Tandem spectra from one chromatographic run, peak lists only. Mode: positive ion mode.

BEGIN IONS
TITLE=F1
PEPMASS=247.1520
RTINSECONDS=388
189.096 5
172.089 4
165.092 4
154.050 13
148.065 26
124.061 100
120.054 12
98.031 7
70.032 8
66.000 4
END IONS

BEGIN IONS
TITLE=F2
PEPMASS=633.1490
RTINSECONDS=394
633.150 100
631.457 2
431.078 4
362.021 4
361.018 7
360.018 8
359.017 4
358.063 6
357.059 31
356.061 16
355.061 16
301.049 14
300.047 9
299.245 2
299.050 8
297.070 3
287.992 4
286.997 13
285.996 7
284.997 16
283.037 4
266.988 2
226.030 7
225.042 16
224.049 9
223.048 18
208.012 3
73.013 5
END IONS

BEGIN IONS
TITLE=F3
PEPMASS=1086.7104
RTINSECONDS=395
1086.711 100
842.538 1
707.442 1
259.161 1
END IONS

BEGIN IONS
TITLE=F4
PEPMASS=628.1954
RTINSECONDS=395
626.317 7
625.279 6
625.036 15
430.085 5
429.089 7
373.077 10
372.096 9
371.091 22
361.018 11
360.020 10
359.018 51
358.057 7
357.057 27
356.062 43
355.060 100
341.003 7
303.011 7
301.048 10
300.052 18
299.050 59
297.071 6
286.997 8
286.000 16
284.998 46
283.253 6
281.039 13
268.971 8
267.987 8
266.986 12
226.024 9
225.027 52
224.047 18
223.047 70
167.033 12
149.021 9
73.014 15
END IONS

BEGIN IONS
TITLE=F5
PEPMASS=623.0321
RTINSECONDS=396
623.032 80
558.016 35
541.008 9
540.004 100
478.981 4
477.985 38
475.990 24
457.978 6
455.983 21
415.966 14
413.971 16
395.960 5
393.964 25
373.959 4
371.961 3
353.947 5
351.952 9
333.941 5
331.944 13
329.948 4
311.937 4
291.926 5
290.916 5
289.930 6
287.935 4
274.921 4
269.924 5
245.921 4
125.966 5
END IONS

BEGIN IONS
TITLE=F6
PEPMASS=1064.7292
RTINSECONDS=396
1064.727 79
1061.688 13
1060.687 23
1046.716 10
951.648 10
724.536 9
723.527 12
705.518 8
687.451 9
686.453 38
685.450 100
667.441 9
625.456 12
624.458 23
606.444 14
572.365 12
554.353 15
511.371 23
494.367 9
493.361 16
459.278 8
455.281 10
442.270 9
441.265 37
423.253 8
398.285 16
380.271 27
360.205 13
342.192 12
328.176 15
326.235 8
245.170 9
229.102 12
227.159 23
201.107 13
199.163 12
END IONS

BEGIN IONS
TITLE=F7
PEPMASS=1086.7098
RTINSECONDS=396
1086.709 100
1082.655 1
707.419 1
END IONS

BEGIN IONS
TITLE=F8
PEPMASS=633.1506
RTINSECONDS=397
633.150 100
431.079 8
371.093 4
361.020 8
360.023 4
359.021 4
358.056 14
357.060 22
356.061 11
355.061 18
343.004 4
341.018 4
302.054 4
301.049 13
300.044 4
299.049 16
286.995 18
285.998 8
284.996 8
283.032 5
266.983 4
226.031 5
225.030 11
224.046 7
223.045 19
115.047 4
END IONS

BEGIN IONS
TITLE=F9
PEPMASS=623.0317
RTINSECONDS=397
623.032 88
558.016 32
541.006 8
540.004 100
478.983 4
477.986 40
475.991 22
457.979 6
455.983 22
415.966 14
413.971 15
395.960 4
393.964 21
373.956 4
353.948 5
351.951 9
331.944 12
291.927 4
290.915 4
289.931 7
125.966 4
END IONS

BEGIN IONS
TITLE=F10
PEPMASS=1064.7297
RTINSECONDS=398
1064.730 82
1061.694 10
1060.686 25
1046.712 9
951.648 13
838.563 8
739.477 12
724.527 11
723.526 15
705.514 9
686.457 33
685.451 100
667.438 9
625.462 11
624.457 35
606.449 13
572.365 8
554.355 17
526.352 9
511.371 24
493.359 19
459.278 10
455.281 10
442.268 10
441.265 49
398.284 17
380.271 24
360.206 16
342.195 14
328.177 20
326.234 10
245.170 11
229.103 13
227.159 28
199.163 12
86.065 13
END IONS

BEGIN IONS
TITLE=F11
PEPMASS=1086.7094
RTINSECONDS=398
1086.710 100
1082.680 2
END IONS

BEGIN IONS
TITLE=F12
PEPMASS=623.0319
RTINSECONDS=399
623.031 80
559.019 4
558.015 34
541.006 9
540.004 100
478.982 4
477.986 39
475.990 22
457.978 6
455.983 20
415.967 14
413.971 15
395.958 4
393.963 24
373.957 5
353.946 6
351.952 9
333.940 4
331.944 14
329.950 5
311.937 3
291.927 4
290.915 4
289.930 7
287.936 4
274.920 3
269.923 5
END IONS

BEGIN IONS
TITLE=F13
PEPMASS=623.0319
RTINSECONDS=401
623.032 93
558.015 35
541.006 9
540.004 100
478.984 4
477.985 38
475.990 21
457.981 7
455.983 20
415.966 14
413.971 14
393.964 23
373.956 4
353.946 4
351.951 10
333.939 4
331.945 13
291.926 4
290.914 4
289.930 7
287.935 5
269.923 5
125.966 4
END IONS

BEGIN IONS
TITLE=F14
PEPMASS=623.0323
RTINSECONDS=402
623.032 84
558.015 35
541.007 9
540.004 100
477.986 39
475.990 22
457.979 6
455.983 20
415.966 13
413.971 15
395.961 5
393.964 23
373.957 4
353.946 5
351.952 9
331.944 13
329.949 4
311.937 4
291.927 4
290.917 4
289.931 7
287.935 4
269.924 4
END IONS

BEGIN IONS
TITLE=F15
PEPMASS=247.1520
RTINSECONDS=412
166.095 3
165.092 10
154.052 14
149.060 2
148.063 26
125.063 8
124.061 100
120.054 23
107.032 10
98.032 9
83.030 6
70.030 2
END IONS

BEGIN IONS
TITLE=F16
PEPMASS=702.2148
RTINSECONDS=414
446.114 4
431.078 7
430.084 12
429.085 25
373.088 9
372.093 9
371.093 21
361.018 17
360.022 21
359.020 56
358.062 5
357.059 20
356.061 41
355.062 100
341.009 17
303.008 7
301.051 13
300.052 10
299.050 59
298.069 6
297.072 10
286.993 5
285.997 12
284.997 39
282.040 5
281.038 15
266.985 9
239.078 4
227.022 6
225.027 18
224.046 10
223.047 51
194.984 14
167.034 13
149.021 11
73.013 5
END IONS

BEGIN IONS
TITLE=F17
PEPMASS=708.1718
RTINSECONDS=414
708.171 100
538.495 3
537.483 8
495.267 2
433.094 3
432.082 4
431.079 7
373.095 2
371.097 2
361.018 8
360.018 5
359.049 3
359.023 4
358.061 6
357.062 11
356.062 9
355.062 8
341.013 3
302.048 2
301.050 8
300.053 5
299.050 7
286.996 5
285.992 4
284.995 3
284.801 2
283.031 3
227.021 2
226.027 4
225.047 3
225.024 3
224.051 3
223.046 8
194.985 4
167.035 2
73.014 3
END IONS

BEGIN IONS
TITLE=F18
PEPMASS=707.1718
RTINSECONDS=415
707.170 100
704.451 2
537.485 3
431.082 6
430.083 2
429.081 4
373.092 5
372.093 5
371.095 5
362.016 3
361.016 10
360.019 5
359.018 14
358.062 8
357.059 18
356.061 14
355.059 17
343.003 4
342.009 3
301.050 13
300.049 11
299.051 10
286.996 5
285.992 4
284.998 12
283.033 2
266.984 3
227.028 4
226.031 3
225.043 9
224.049 3
223.048 16
194.986 7
167.035 3
149.023 3
73.014 4
END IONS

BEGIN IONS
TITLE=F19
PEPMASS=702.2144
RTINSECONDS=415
509.448 4
430.081 10
429.081 18
374.075 3
373.079 7
372.090 7
371.092 22
361.017 14
360.021 19
359.018 51
358.059 5
357.060 16
356.062 46
355.061 100
343.008 4
341.010 15
301.050 5
300.052 14
299.050 53
297.069 9
286.991 9
285.996 8
284.997 26
281.039 13
268.977 4
266.986 12
226.027 5
225.026 19
224.048 8
223.046 37
207.014 4
194.984 13
168.039 4
167.033 7
149.021 5
73.013 8
END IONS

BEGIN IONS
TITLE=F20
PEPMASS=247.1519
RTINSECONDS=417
245.105 2
189.092 5
166.095 2
165.091 9
154.052 8
153.042 2
150.041 2
149.065 3
148.064 31
125.066 11
124.061 100
120.055 15
107.033 9
98.031 8
83.028 5
70.033 2
END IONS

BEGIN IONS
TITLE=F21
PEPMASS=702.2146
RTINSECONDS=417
510.453 4
509.459 7
445.118 4
431.081 5
430.082 8
429.082 17
373.074 10
372.091 10
371.091 19
361.020 10
360.018 14
359.021 52
358.060 4
357.059 20
356.064 38
355.061 100
342.010 6
341.010 9
301.047 13
300.052 14
299.050 61
297.069 8
286.996 4
285.997 8
284.997 35
282.040 4
281.037 13
268.969 4
266.984 13
225.027 17
224.046 10
223.047 37
194.984 23
167.034 13
149.021 9
73.013 12
END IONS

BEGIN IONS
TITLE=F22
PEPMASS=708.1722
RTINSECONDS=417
708.171 100
663.456 5
551.328 4
537.484 16
431.076 5
374.096 5
362.013 6
361.016 6
360.019 4
359.057 4
359.026 5
358.057 13
357.059 16
356.057 6
355.059 7
302.045 6
301.053 5
300.052 7
299.054 7
287.001 7
284.999 5
284.797 4
268.806 4
225.031 8
224.047 5
223.045 7
198.955 4
194.984 7
171.043 4
123.089 4
95.056 4
91.028 4
END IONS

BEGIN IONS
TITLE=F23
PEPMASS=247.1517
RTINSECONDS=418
206.122 2
189.095 2
165.092 6
163.076 2
154.052 10
148.064 26
125.064 8
124.061 100
120.055 15
107.033 5
103.026 4
98.029 5
83.026 3
END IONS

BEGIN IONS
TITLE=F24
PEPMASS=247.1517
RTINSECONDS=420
189.096 2
165.092 9
154.051 7
153.052 2
149.066 2
148.063 26
125.063 2
124.061 100
120.055 11
107.033 7
98.031 3
END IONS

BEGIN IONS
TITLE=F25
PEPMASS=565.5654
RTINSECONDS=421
565.559 5
328.331 5
327.327 22
312.293 4
311.303 23
310.300 90
309.315 11
299.293 15
284.282 9
283.270 20
282.267 100
281.283 13
END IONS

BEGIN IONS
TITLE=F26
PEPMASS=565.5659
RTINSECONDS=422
565.560 4
328.331 4
327.325 24
312.313 7
311.303 24
310.299 89
309.316 13
300.296 3
299.293 15
284.278 9
283.270 35
282.267 100
281.283 16
END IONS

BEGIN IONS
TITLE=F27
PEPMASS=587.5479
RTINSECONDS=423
587.548 100
586.042 5
585.435 5
558.012 14
438.188 4
283.252 3
END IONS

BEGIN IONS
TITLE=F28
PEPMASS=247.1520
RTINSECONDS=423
189.092 2
165.093 7
154.052 9
148.063 22
125.065 4
124.060 100
120.055 11
107.032 6
98.031 3
83.028 2
70.032 2
END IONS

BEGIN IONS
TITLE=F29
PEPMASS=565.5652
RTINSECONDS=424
563.368 3
328.327 4
327.327 12
312.318 3
311.302 25
310.301 84
309.315 17
300.298 6
299.294 16
284.278 3
283.270 21
282.267 100
281.284 16
233.115 2
END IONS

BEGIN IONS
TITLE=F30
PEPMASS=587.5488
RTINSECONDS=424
587.549 100
586.043 5
585.438 7
558.017 13
475.987 5
437.189 3
END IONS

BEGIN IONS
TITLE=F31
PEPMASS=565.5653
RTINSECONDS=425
565.567 3
563.389 1
563.327 1
328.327 3
327.327 14
312.300 1
311.303 22
310.300 100
309.317 16
300.296 3
299.293 15
284.276 3
283.271 23
282.268 96
281.283 15
173.058 1
END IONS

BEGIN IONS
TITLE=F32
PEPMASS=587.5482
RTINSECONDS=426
587.548 100
585.434 2
558.016 16
475.991 2
END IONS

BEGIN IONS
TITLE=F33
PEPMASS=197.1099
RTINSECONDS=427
197.108 17
195.095 5
180.081 6
169.112 24
155.059 13
154.051 100
153.045 20
151.102 6
149.083 11
141.114 26
126.052 6
125.043 6
124.086 39
100.046 9
98.030 70
91.023 17
72.047 20
70.032 34
END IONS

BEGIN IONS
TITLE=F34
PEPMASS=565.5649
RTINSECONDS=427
565.562 5
563.412 1
563.383 1
328.332 3
327.326 16
312.309 3
311.302 15
310.299 100
309.315 16
300.297 6
299.294 18
284.278 4
283.271 22
282.266 95
281.282 15
195.076 1
182.099 1
109.073 1
END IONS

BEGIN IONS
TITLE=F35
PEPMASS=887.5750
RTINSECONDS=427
887.575 100
647.349 1
646.352 3
645.346 12
631.326 1
525.479 1
524.477 1
365.100 1
301.250 1
300.253 2
299.244 2
198.954 1
END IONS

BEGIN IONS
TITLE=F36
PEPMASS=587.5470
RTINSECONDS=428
587.548 100
586.044 4
585.431 2
558.013 11
475.987 1
393.967 1
END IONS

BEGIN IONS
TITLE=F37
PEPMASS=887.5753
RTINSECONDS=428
887.574 100
659.377 1
646.347 2
645.347 11
524.483 1
300.248 2
299.246 2
194.984 1
END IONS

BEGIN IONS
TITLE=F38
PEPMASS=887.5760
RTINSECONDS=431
887.575 100
646.345 3
645.345 5
631.323 3
509.445 2
300.248 1
299.246 2
END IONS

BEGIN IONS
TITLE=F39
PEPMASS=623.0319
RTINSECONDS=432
623.032 87
558.015 33
541.006 9
540.004 100
478.980 4
477.985 38
475.990 25
457.980 6
455.982 20
415.967 17
413.970 14
395.960 5
393.964 24
373.958 4
353.946 5
351.951 11
333.940 4
331.944 13
291.926 5
290.916 5
289.931 7
287.936 4
269.924 4
125.966 4
END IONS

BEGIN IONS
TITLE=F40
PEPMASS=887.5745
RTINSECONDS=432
887.573 100
646.345 2
645.346 9
631.327 2
299.248 2
285.234 1
194.982 1
END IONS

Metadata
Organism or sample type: Bacillus sp.
Instrument: impact HD
Run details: setting: human skin isolate; extract: SPE HLB, 100% MeOH elution; medium: TSB; material: culture extract of skin isolate
Project: Human Skin Microbiome Isolates
Keywords: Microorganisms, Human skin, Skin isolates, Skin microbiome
